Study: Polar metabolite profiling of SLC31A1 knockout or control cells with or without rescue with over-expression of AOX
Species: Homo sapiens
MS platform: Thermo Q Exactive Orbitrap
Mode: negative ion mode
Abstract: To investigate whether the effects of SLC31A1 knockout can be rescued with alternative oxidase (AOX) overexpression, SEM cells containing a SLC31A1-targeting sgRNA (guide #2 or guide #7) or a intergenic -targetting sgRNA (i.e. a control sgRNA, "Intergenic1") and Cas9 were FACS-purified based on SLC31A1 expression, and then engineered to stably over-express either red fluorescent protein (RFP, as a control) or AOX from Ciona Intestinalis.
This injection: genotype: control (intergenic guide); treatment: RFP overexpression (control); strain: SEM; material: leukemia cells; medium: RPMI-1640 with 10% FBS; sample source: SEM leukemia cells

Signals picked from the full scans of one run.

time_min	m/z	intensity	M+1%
6.84	594.979	3.2e5	30
6.84	377.073	3.2e5	-
6.84	235.046	3.0e5	-
6.84	361.022	2.6e5	-
6.84	139.999	2.4e5	-
6.84	116.035	2.2e5	-
6.84	291.008	2.1e5	-
6.84	313.056	1.8e5	-
6.84	185.009	1.6e5	-
6.84	523.075	1.4e5	-
6.84	134.049	1.2e5	-
6.84	277.145	9.9e4	-
6.84	335.080	8.3e4	-
6.84	288.044	8.0e4	-
6.86	593.959	2.4e5	-
6.87	116.072	1.2e6	-
6.87	120.999	1.1e6	-
6.87	165.997	9.8e5	-
6.87	275.022	8.3e5	-
6.87	207.051	6.5e5	-
6.87	364.968	3.8e5	-
6.87	182.995	2.9e5	-
6.87	274.025	2.6e5	-
6.87	234.034	2.4e5	-
6.87	237.062	2.2e5	-
6.87	203.020	2.1e5	-
6.87	364.972	2.1e5	-
6.87	307.067	2.1e5	-
6.87	171.103	1.3e5	-
6.87	145.051	1.2e5	-
6.87	299.041	8.6e4	-
6.87	334.992	8.5e4	-
6.87	418.073	8.3e4	-
6.87	335.043	7.5e4	-
6.89	321.002	1.5e6	26
6.89	555.022	3.4e5	33
6.89	289.056	2.6e5	-
6.89	192.023	1.5e6	23
6.89	172.026	6.8e5	-
6.89	152.996	5.2e5	-
6.89	304.068	2.7e5	-
6.89	317.052	2.3e5	-
6.89	294.994	2.2e5	-
6.89	197.031	2.1e5	-
6.89	336.066	2.0e5	-
6.89	273.062	1.9e5	-
6.89	353.037	1.7e5	-
6.89	205.036	1.7e5	-
6.89	73.029	1.7e5	-
6.89	151.026	1.7e5	-
6.89	151.994	1.5e5	-
6.89	518.963	1.4e5	-
6.89	320.052	1.4e5	-
6.89	220.083	1.3e5	-
6.89	334.050	1.3e5	-
6.89	419.084	1.2e5	-
6.89	113.996	1.2e5	-
6.89	302.052	1.1e5	-
6.89	144.002	1.1e5	-
6.89	274.481	8.6e4	-
6.89	227.020	6.8e4	-
6.91	289.029	1.3e6	16
6.91	359.062	2.2e5	-
6.91	320.071	7.9e4	-
6.92	390.037	1.4e6	-
6.92	122.086	9.2e5	-
6.92	145.014	8.9e5	-
6.92	112.988	8.8e5	-
6.92	189.041	3.9e5	-
6.92	72.993	2.8e5	-
6.92	245.039	2.6e5	-
6.92	782.951	1.5e5	-
6.92	201.982	1.3e5	-
6.92	126.020	1.2e5	-
6.92	377.054	1.1e5	-
6.92	425.004	1.1e5	-
6.92	431.095	9.5e4	-
6.92	401.073	8.8e4	-
6.92	256.046	7.8e4	-
6.92	435.058	7.1e4	-
6.94	315.036	2.1e5	-
6.94	406.993	1.0e5	-
6.94	287.041	6.0e5	-
6.94	275.997	5.3e5	-
6.94	169.014	3.1e5	-
6.94	203.056	2.2e5	-
6.94	319.988	1.6e5	-
6.94	185.969	1.1e5	-
6.94	505.065	1.1e5	-
6.94	353.008	1.0e5	-
6.94	373.022	8.0e4	-
6.94	293.997	8.0e4	-
6.94	249.026	7.9e4	-
6.94	320.062	7.7e4	-
6.94	273.026	6.8e4	-
6.94	362.080	6.6e4	-
6.96	305.052	6.4e5	-
6.96	409.044	2.5e5	-
6.96	503.049	1.6e5	-
6.97	231.051	6.2e5	-
